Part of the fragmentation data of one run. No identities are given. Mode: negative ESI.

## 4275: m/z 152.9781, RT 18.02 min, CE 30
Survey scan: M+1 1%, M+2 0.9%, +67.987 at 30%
m/z:
70.617; 100.784; 98.423; 120.897; 140.610; 145.400; 107.677; 74.624; 56.307; 55.904
Relative:
100; 94; 91; 89; 88; 88; 87; 80; 78; 77

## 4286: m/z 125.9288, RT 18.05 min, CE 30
m/z:
68.376; 97.442; 97.437; 112.399; 118.508; 61.357; 75.889
Relative:
100; 51; 32; 30; 26; 25; 23

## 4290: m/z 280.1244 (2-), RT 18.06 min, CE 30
m/z:
280.124; 96.960; 463.289; 76.959; 68.564; 465.305; 464.292; 97.438; 115.920; 84.990; 104.954; 159.386; 194.978; 122.623; 51.277; 556.911; 251.833; 105.533; 333.625; 50.534; 89.753; 238.806; 76.963; 62.952
Relative:
100; 58; 10; 9; 7; 4; 3; 3; 3; 2; 2; 2; 2; 2; 2; 2; 2; 2; 2; 2; 1; 1; 1; 1

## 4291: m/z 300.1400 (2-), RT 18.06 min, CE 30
m/z:
187.942; 231.931; 300.141; 175.942; 99.926; 143.952; 115.920; 116.928; 186.934; 188.942; 232.932; 144.923; 100.933; 96.960; 112.985; 157.931; 164.927; 68.508; 218.924; 85.946
Relative:
100; 72; 28; 18; 17; 14; 12; 8; 8; 8; 7; 7; 7; 5; 4; 3; 3; 2; 2; 2

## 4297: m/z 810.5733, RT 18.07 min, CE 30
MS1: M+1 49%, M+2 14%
m/z:
810.573; 78.959; 241.012; 259.022; 96.969; 90.065; 112.986; 96.960; 242.017; 90.059
Relative:
100; 78; 61; 34; 14; 5; 3; 2; 2; 2

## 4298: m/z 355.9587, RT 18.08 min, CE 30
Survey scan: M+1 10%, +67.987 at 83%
m/z:
84.991; 151.996; 152.978; 220.966; 68.903; 112.985; 261.793; 245.288; 219.984; 175.920
Relative:
100; 34; 23; 19; 16; 12; 9; 8; 8; 7

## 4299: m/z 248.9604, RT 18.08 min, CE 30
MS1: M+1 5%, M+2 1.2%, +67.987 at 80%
m/z:
112.985; 154.974; 68.996
Relative:
100; 16; 4

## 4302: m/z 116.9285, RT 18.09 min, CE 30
m/z:
69.562; 69.863; 81.692; 58.915; 102.876; 90.156; 51.735; 50.939
Relative:
100; 68; 68; 65; 54; 52; 48; 42

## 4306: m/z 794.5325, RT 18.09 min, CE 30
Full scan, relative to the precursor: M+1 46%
m/z:
794.532; 96.960; 89.025; 506.287; 526.236; 59.014; 78.959; 568.277; 528.267; 275.710
Relative:
100; 33; 3; 3; 3; 3; 3; 2; 2; 2

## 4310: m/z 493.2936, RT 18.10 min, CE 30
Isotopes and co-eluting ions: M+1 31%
m/z:
152.996; 96.960; 78.959; 171.007; 419.255; 401.241; 413.305; 265.254; 92.889; 63.893; 116.148
Relative:
100; 79; 59; 11; 9; 8; 8; 6; 6; 5; 5

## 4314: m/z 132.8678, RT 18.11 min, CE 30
m/z:
69.518; 97.441; 57.489; 58.315
Relative:
100; 68; 38; 36

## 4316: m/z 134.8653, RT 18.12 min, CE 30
m/z:
134.866; 70.412; 118.947; 54.565; 115.803; 103.411
Relative:
100; 73; 58; 58; 55; 52

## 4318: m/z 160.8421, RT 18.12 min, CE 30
m/z:
160.842; 125.873; 157.863
Relative:
100; 1; 1

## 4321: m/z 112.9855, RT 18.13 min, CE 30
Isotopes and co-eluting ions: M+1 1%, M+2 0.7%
m/z:
69.423; 97.440; 61.500; 50.909; 73.595; 87.280; 62.739
Relative:
100; 62; 51; 48; 46; 38; 37

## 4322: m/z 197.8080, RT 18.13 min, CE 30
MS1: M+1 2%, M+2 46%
m/z:
197.808; 162.839; 160.842
Relative:
100; 98; 34

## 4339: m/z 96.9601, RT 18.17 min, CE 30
m/z:
96.960; 78.959; 79.957
Relative:
100; 41; 5

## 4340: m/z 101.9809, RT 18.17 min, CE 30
m/z:
72.174; 57.269; 51.950; 69.374; 71.457; 51.645; 68.365
Relative:
100; 97; 95; 92; 86; 84; 81

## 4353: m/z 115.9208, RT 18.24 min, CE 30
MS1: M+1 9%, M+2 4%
m/z:
94.862; 101.109; 91.346
Relative:
100; 99; 94

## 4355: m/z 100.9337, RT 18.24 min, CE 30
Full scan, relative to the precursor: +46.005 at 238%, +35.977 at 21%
m/z:
85.440; 97.441
Relative:
100; 96

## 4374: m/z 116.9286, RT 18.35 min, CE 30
m/z:
69.407; 97.440; 100.806; 57.756; 74.805
Relative:
100; 50; 42; 41; 34

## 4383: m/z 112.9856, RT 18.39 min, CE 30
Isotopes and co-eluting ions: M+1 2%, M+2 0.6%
m/z:
100.922; 73.022; 109.002; 54.065
Relative:
100; 100; 98; 87

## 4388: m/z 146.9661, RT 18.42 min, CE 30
m/z:
61.988; 102.949; 87.925; 90.934; 69.010; 58.959; 123.946
Relative:
100; 17; 7; 5; 5; 3; 3

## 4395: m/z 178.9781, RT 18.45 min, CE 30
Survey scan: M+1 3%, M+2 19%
m/z:
134.988; 90.998; 178.978; 104.928; 121.030
Relative:
100; 36; 24; 7; 3

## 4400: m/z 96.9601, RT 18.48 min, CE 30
m/z:
96.960; 78.959; 79.957; 70.076
Relative:
100; 76; 4; 2

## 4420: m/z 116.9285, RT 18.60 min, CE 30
m/z:
113.890; 111.342; 62.300
Relative:
100; 99; 84

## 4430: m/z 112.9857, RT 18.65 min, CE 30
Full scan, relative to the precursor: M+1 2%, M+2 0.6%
m/z:
81.432; 70.404; 52.155
Relative:
100; 87; 81

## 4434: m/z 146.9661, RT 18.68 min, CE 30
m/z:
61.988; 102.949; 87.925; 58.959; 123.946
Relative:
100; 13; 4; 3; 2

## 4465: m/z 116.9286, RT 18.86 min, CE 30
m/z:
102.418; 71.733; 85.696; 52.372; 51.668
Relative:
100; 98; 97; 88; 87

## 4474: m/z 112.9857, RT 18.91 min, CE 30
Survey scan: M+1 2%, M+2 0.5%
m/z:
67.211; 61.029; 50.145; 110.412; 90.762; 80.876; 63.425; 50.964; 71.407
Relative:
100; 90; 87; 86; 86; 85; 81; 78; 75

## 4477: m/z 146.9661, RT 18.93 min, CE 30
m/z:
61.988; 102.949; 90.933; 87.925; 123.946
Relative:
100; 13; 4; 4; 3

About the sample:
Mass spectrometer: Thermo Scientific Q Exactive Plus
Repository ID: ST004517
